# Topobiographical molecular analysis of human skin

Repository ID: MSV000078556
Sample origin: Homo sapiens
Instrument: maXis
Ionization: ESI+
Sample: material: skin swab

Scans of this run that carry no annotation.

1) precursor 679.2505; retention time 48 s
very strong, over 50% | 365.1331	337.1002
medium, 5 to 20% | 366.1383	338.1068
weak, up to 5% | 163.0770	290.0387	181.0086	105.0306	387.0689	449.9785	534.0439	413.1778	448.0826	472.0250	677.2704

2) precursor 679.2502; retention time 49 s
very strong, over 50% | 365.1336	337.1022
strong, 20 to 50% | 366.1348
medium, 5 to 20% | 338.1066
weak, up to 5% | 339.1126	367.1459	493.5734	298.9124	396.0859	503.0844	261.1128	457.1171	369.2278	406.1519	164.0753	255.1948	455.5372	479.0441	525.1721

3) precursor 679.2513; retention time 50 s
very strong, over 50% | 365.1343	337.1023
strong, 20 to 50% | 366.1349
medium, 5 to 20% | 338.1059	367.1444	496.0456	393.0490
weak, up to 5% | 502.0548	322.8575	384.1096	606.1439	336.7028	439.0342	503.0265	561.9102	404.8907	344.1529	160.9503	336.2177	525.1041	381.1058

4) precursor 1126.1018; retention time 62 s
very strong, over 50% | 205.0947	188.0682
strong, 20 to 50% | 922.0121
medium, 5 to 20% | 206.0968	189.0711	146.0602	677.9614	923.0022	118.0672	565.5733	902.8730	924.0480	144.0792	211.0929	601.4150	920.5219	170.0549	205.1445	216.9770	716.5732	873.4382	487.1853	617.9781	773.6715	789.9034	879.6069	501.1599	827.2188	910.0740	937.2126
weak, up to 5% | 145.0831	920.0455	147.0546	789.9841

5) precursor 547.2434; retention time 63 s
very strong, over 50% | 205.0959
strong, 20 to 50% | 188.0691	206.0965	146.0590	337.1023
medium, 5 to 20% | 159.0902	251.0354	526.9966	142.0638	233.0756	365.1326	118.0630	146.0810	234.9986	133.9679	143.0686	144.0790	147.0631	226.0100	226.8866	508.9926	538.9900	155.0577	189.0401	535.9893	177.0901	183.1549	231.1771	429.1345	207.1083	170.0601	249.0643	262.1172	315.1132	343.9207	189.0747

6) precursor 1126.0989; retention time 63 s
very strong, over 50% | 205.0955	188.0692	922.0048
strong, 20 to 50% | 146.0583	206.1001
medium, 5 to 20% | 189.0721	159.0892	922.9962	130.0641	118.0636	171.0598	789.9829	899.7276	786.4541
weak, up to 5% | 190.0666	207.0969	614.9127	677.9767	689.0979	846.0404	117.0584	411.9422	144.0744	249.0580	491.2309	798.2175	961.0169	614.0010	711.9824	924.0338	919.9598

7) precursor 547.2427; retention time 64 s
very strong, over 50% | 205.0965	188.0683
strong, 20 to 50% | 146.0573	189.0723
medium, 5 to 20% | 338.1059	206.0979	337.1055	144.0762	526.9956	163.0748	261.1043	233.0855	387.2489	115.9618	131.0477	147.0607	236.9991	391.8045	118.0640	179.0028	193.0798
weak, up to 5% | 130.0641	151.0364	207.1067	159.0880	363.0990	369.1133	123.0441	142.0624	321.0560	451.0968	119.0674	148.0654	157.0816	205.1587	244.9180

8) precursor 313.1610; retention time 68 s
very strong, over 50% | 149.0584
strong, 20 to 50% | 313.1618	177.0891
medium, 5 to 20% | 105.0313	150.0611
weak, up to 5% | 290.2420	106.0348	137.0972	253.2485	262.9774	296.1982	169.1203	205.1018	228.9667	149.0249	191.1123	266.7631	293.2082	127.1107	180.0870	217.1556	275.0121	236.0849	279.1256	311.1717	311.0468	311.2459

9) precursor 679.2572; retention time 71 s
very strong, over 50% | 365.1350	337.1025
strong, 20 to 50% | 366.1371	338.1022
medium, 5 to 20% | 367.1422	339.1039	558.5408	146.0546	228.1701	264.9801	284.9653	381.1152	637.5693	188.0736	262.0979	339.1880	553.2065	653.4553
weak, up to 5% | 284.1269	331.2202	445.1793	269.0703	205.0948

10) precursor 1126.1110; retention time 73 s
very strong, over 50% | 205.0957	188.0699	922.0103
medium, 5 to 20% | 189.0716	146.0576	923.0121	159.0858	170.0601	206.0962	924.0149	875.0723	566.9405	313.1645	845.1440	118.0651	546.0797	913.0452	951.8797	800.6288	142.0624	611.2255	858.6064	921.3966	207.1025	409.2108	487.9139	565.9657	789.9924	677.9576
weak, up to 5% | 144.0714

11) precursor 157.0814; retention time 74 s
very strong, over 50% | 157.0830
medium, 5 to 20% | 155.1052	106.9929	93.0673	135.9417	153.0318	97.9909	111.0437	95.0843	139.0709	141.0854	146.9618	95.0475	105.0308	111.0794	116.0003	115.9382	123.1124	125.0235	141.0217	132.0755	136.0191	136.9086	141.0500	109.0987	116.9734	97.9674	142.0688

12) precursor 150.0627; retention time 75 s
very strong, over 50% | 135.1001	150.0620	105.0326
strong, 20 to 50% | 119.0825	131.9687	105.0695	110.0060	139.0735	106.0398
medium, 5 to 20% | 128.9870	131.0681	139.0313

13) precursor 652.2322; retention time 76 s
very strong, over 50% | 337.1022
medium, 5 to 20% | 338.1080	313.1574	365.1341	205.0949	167.0787	188.0697	339.1073
weak, up to 5% | 118.0607	393.1159	288.1119	311.1797	513.0822	559.5843	424.0342	321.1057	325.0007	587.0211	472.0551	284.1871	525.1085	587.7969

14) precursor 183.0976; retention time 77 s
very strong, over 50% | 183.0972
strong, 20 to 50% | 141.9562	97.9684
medium, 5 to 20% | 113.9650	159.9656	171.0623	122.0338	135.0747	165.0862	137.0957	163.0709	107.0831	125.0969	105.0797	139.0524	149.0977	155.0702	98.9735	123.0788	138.9962	143.9968	161.9051	149.0612	158.9738	142.9572	145.0208	181.0807	181.1182	108.0866	109.0250	126.9807	165.0527	115.9767	137.0655	173.0468	123.0467

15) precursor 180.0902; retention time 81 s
very strong, over 50% | 171.0844	180.0863	143.1022	141.9581	178.0902
strong, 20 to 50% | 172.0752	125.0977	144.1028	132.0783	162.0822	117.1185	118.0455	122.0360	161.1091	165.0852	178.1206	105.0332	119.0521	178.0277	91.0472	103.0495	155.0502	157.0121

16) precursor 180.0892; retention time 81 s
very strong, over 50% | 171.0836	143.1066	141.9570
strong, 20 to 50% | 113.9654	178.0887	180.0893	125.0935	167.0811	170.0600	103.0758	107.0830	118.0434	125.0590	134.0391	155.0724	159.9781	140.9626	168.0669
medium, 5 to 20% | 97.9712	138.0672

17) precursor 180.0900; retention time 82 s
very strong, over 50% | 171.0832	141.9571	143.1051	180.0917	178.0958	162.0771
strong, 20 to 50% | 125.0939	124.0495	143.9954	173.0625	113.9622	144.1105	147.0316	163.9453	163.0745	163.1343	170.0625	176.1071	178.0542	126.0973

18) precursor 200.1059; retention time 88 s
very strong, over 50% | 200.1058
medium, 5 to 20% | 155.0676	140.0472	167.0706	141.9605	169.9848	181.0427	180.0975	187.0116	91.0548	107.0446	125.0612	125.0946	148.0580	173.0755	93.0569	123.0431	158.0576	121.0672	141.0466	166.0727	167.0349	94.0654	109.0644	110.0737	124.0805	137.0598	145.0662	154.0491	193.0796	131.0476	137.0924	156.0172	158.9612	108.0618	124.9612

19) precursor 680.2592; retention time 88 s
very strong, over 50% | 365.1331	337.1020
medium, 5 to 20% | 366.1414	338.1066	367.1393	234.9923	405.0465	187.0062	297.9299	339.1112
weak, up to 5% | 127.0479	383.0930	304.8883	329.1823	435.0687	472.9970	669.2481	248.1079	659.9660	197.0084	280.9086	287.0531	365.2195	541.1703

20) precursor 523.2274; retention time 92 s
very strong, over 50% | 365.1337
strong, 20 to 50% | 337.1012	366.1406
medium, 5 to 20% | 426.1208	167.0402	333.1045	482.4706	509.9933	216.0876	223.0993	243.9979	338.1198	217.0707	344.0792	337.0700	367.1754	372.2290	498.4841	507.4977	225.1123

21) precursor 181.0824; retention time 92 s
very strong, over 50% | 181.0819
strong, 20 to 50% | 165.0889	141.9555	159.9668	97.9674
medium, 5 to 20% | 179.0647	137.0592	137.0227	147.0438	179.0177	163.1116	121.0620	129.0367	131.0249	179.1012	157.0197	158.0528	170.0757	123.0816	161.0552	179.1225	162.0975	97.0290	125.0992	130.9703	125.0614

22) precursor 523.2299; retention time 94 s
very strong, over 50% | 365.1345
strong, 20 to 50% | 366.1319
medium, 5 to 20% | 225.1095	451.4811	510.0066	167.0710	173.0809	199.1632	468.1798	521.1479	521.2255	114.1002	338.0977	349.1018	498.4838	501.0129	507.5043	320.9704	448.1121
weak, up to 5% | 337.1039

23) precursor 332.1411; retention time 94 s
very strong, over 50% | 149.0580
strong, 20 to 50% | 150.0578	105.0328
medium, 5 to 20% | 285.0660	133.0880	255.1090	148.9133	223.0725	269.1094	273.0801	106.0325	257.2410
weak, up to 5% | 181.0942	199.0678	204.0496	315.1414	316.1198	115.9639	173.0913	217.0853	277.1130	268.0765	286.1714	322.1005	153.0269

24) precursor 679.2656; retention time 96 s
very strong, over 50% | 365.1320	337.1022
medium, 5 to 20% | 366.1369	338.1041	105.0328	367.1386	339.1060	215.0599	620.0304	241.0007
weak, up to 5% | 338.0062	459.0998	585.1967	233.0762	269.0375	336.1665	358.9848	383.0906	400.6530	523.0874	454.6674	504.0745	160.9906	228.1099	275.1075	406.1676	408.0972	577.6032	613.0943	368.1461	637.3408

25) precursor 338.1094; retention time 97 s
very strong, over 50% | 338.1064	181.0806
medium, 5 to 20% | 183.0987	209.0611	226.8205	293.1687	197.0196	248.0766	336.2148	295.0235	125.0968	182.0934	251.0982	254.0239	150.9825	299.2972	315.0105	336.1540	206.0923

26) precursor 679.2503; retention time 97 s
very strong, over 50% | 365.1325	337.1010
strong, 20 to 50% | 366.1333
medium, 5 to 20% | 338.1092	367.1384	337.1585
weak, up to 5% | 189.0481	551.5192	374.0182	617.8638	493.1005	365.2422	311.0007	338.1450	339.1071	433.7799	472.0850	572.0880	361.9706	466.0696	477.5002	585.5333	207.0509	321.1848	359.1882	473.9660	105.0430	123.0748	305.0028	360.0289	413.1371	445.1118	484.4810	553.5848	467.0591	383.0890

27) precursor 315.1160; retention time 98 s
very strong, over 50% | 149.0584
strong, 20 to 50% | 105.0328	177.0894	313.1628
medium, 5 to 20% | 150.0613	176.0016	106.0357	178.0914	192.9499	313.2664	143.1070	147.1161	129.9983	226.8955	248.9888	142.0909	182.9880	207.0624	312.0185
weak, up to 5% | 151.0678	268.0927	297.0385

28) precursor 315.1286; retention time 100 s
very strong, over 50% | 149.0580
strong, 20 to 50% | 105.0323	177.0916	313.1571
medium, 5 to 20% | 150.0617	103.9010	109.0644	249.9906
weak, up to 5% | 118.0024	313.2207	113.0937	301.0265	313.2629	159.0691	290.0793	246.0673	273.0209	133.1040	238.0807	256.0752	178.0936

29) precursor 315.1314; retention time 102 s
very strong, over 50% | 149.0580
strong, 20 to 50% | 177.0892	105.0316
medium, 5 to 20% | 313.1585	150.0644	173.0101
weak, up to 5% | 108.0473	241.0161	293.1006	106.0336	148.9592	178.0965	149.0272	276.1571	291.0280	110.0633	151.0347	230.0899	253.0710	86.0598	268.0275	273.0372

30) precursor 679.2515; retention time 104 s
very strong, over 50% | 365.1338	337.1037
strong, 20 to 50% | 366.1362
medium, 5 to 20% | 383.0899	367.1392	338.1023	475.1310	150.0580	336.9104	298.0500	181.0539	653.8156
weak, up to 5% | 110.0695	235.0471	299.0428	399.1700	427.1050	178.0914	105.0348	185.0835	344.0899	366.1814	367.1979	597.1314	600.0706	180.0041	262.1105	320.1834	365.0861	609.3291	652.1390	201.0107	215.0219	243.0916	292.1246	335.1829

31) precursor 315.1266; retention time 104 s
very strong, over 50% | 149.0587
strong, 20 to 50% | 105.0321	177.0886	313.1584
medium, 5 to 20% | 150.0637	231.0530	213.9970	266.1300	225.0424	313.2487	151.0678	224.0915	297.0965	280.1393	178.0949	131.0840	303.0200	313.1009	274.0631	276.1406

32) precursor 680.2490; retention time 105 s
very strong, over 50% | 365.1325
strong, 20 to 50% | 337.1023	366.1356
medium, 5 to 20% | 367.1396	338.1086	383.0803	339.1073	401.4494
weak, up to 5% | 364.7638	340.0965	367.1827	536.1822	105.0279	395.0023	242.9832	567.2953	624.1313	374.0645	654.7565	151.0363	201.1122	462.0139	462.9802	520.8436	602.0339	326.9677	364.9536	339.1366	352.2289	431.1711

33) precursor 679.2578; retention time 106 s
very strong, over 50% | 365.1340	337.1033
strong, 20 to 50% | 366.1372
medium, 5 to 20% | 338.1043
weak, up to 5% | 367.1304	519.1281	414.1157

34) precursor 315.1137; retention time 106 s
very strong, over 50% | 149.0579	105.0320
strong, 20 to 50% | 177.0901	150.0616	313.1526
medium, 5 to 20% | 205.1102	194.0477	123.0418	160.0737	135.0146	180.0709	151.0387	259.0009
weak, up to 5% | 116.0666	116.9637	199.1378	167.0698	271.1286	299.2870	152.0226	178.0928	208.9836	224.0920

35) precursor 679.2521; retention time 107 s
very strong, over 50% | 365.1335	337.1033
strong, 20 to 50% | 366.1367
medium, 5 to 20% | 338.1060	367.1440	530.0722	601.5072
weak, up to 5% | 233.0246	389.0190	186.1047	454.1419	145.1117	215.9881	316.9898	518.6271	195.1877	258.0099	611.0629	264.9572	293.0292	440.9063	453.0579	660.0325	677.1561	303.0962	425.9441	439.2714	506.1702	160.9881	213.0441	227.0931	382.1014	442.5276	599.5875	651.5402	339.1078

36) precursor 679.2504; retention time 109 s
very strong, over 50% | 365.1349	337.1017
strong, 20 to 50% | 366.1341
medium, 5 to 20% | 338.1073	105.0336	628.5400	211.0668	332.9266	389.0947
weak, up to 5% | 135.1001	149.0589	523.2877	379.9555	523.0558	116.0688	218.9994	375.0074	473.4557	609.1382	360.8521	385.0921	669.2640	110.0717	320.1410	511.0038	584.0385	617.5283	367.1352

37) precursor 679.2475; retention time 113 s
very strong, over 50% | 365.1320	337.1028
strong, 20 to 50% | 366.1355
medium, 5 to 20% | 338.1073	320.0164	651.5353	668.0557
weak, up to 5% | 137.0692	178.0172	221.0962	669.7937	212.9600	253.0490	313.1362	507.5490	571.5462	608.6425	633.5692	331.1552	461.0103	530.1685	560.5676	139.0618	391.0727	668.7650	155.0032	474.9492	490.2044	508.9294	519.1345	136.0678	181.0139	366.9543	368.1435	381.1228	433.1426

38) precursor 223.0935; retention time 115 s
very strong, over 50% | 223.0920
medium, 5 to 20% | 105.0308	121.0979	205.0786	150.0971	141.9558
weak, up to 5% | 179.0745	173.0599	218.0618	139.0337	166.0933	207.1060	149.0928	171.1247	193.0852	143.9549	169.0323	177.0741	186.0722	151.0339	161.9911	179.0506	220.0716	97.9654	116.0468	120.0805	145.0471	148.0459	197.0225	115.0771	117.0196	125.0591	163.0988	207.1385	115.9810	143.0868

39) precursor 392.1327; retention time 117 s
very strong, over 50% | 303.0833
medium, 5 to 20% | 304.0869	151.0382	251.0426	177.0871	147.0445	123.0459	223.0901	152.0398	227.0977	243.1414	149.0225	301.0759	122.0339	258.0580	273.0374	292.1690	347.1765	167.0247	295.1057	113.0684	118.0413	119.0457	182.0533	185.0756	234.0730	259.0874	261.1396	291.1029	385.7323	88.8750	105.0288	109.0333	139.0375	233.0763	252.1391

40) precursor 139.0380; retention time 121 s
very strong, over 50% | 139.0376
medium, 5 to 20% | 121.0648	112.0860	123.0770	111.0080	110.0340	113.0945	137.0581	95.0862	96.0522	119.9736	120.0433	120.0629	95.0474	97.0277	121.9635	122.0667
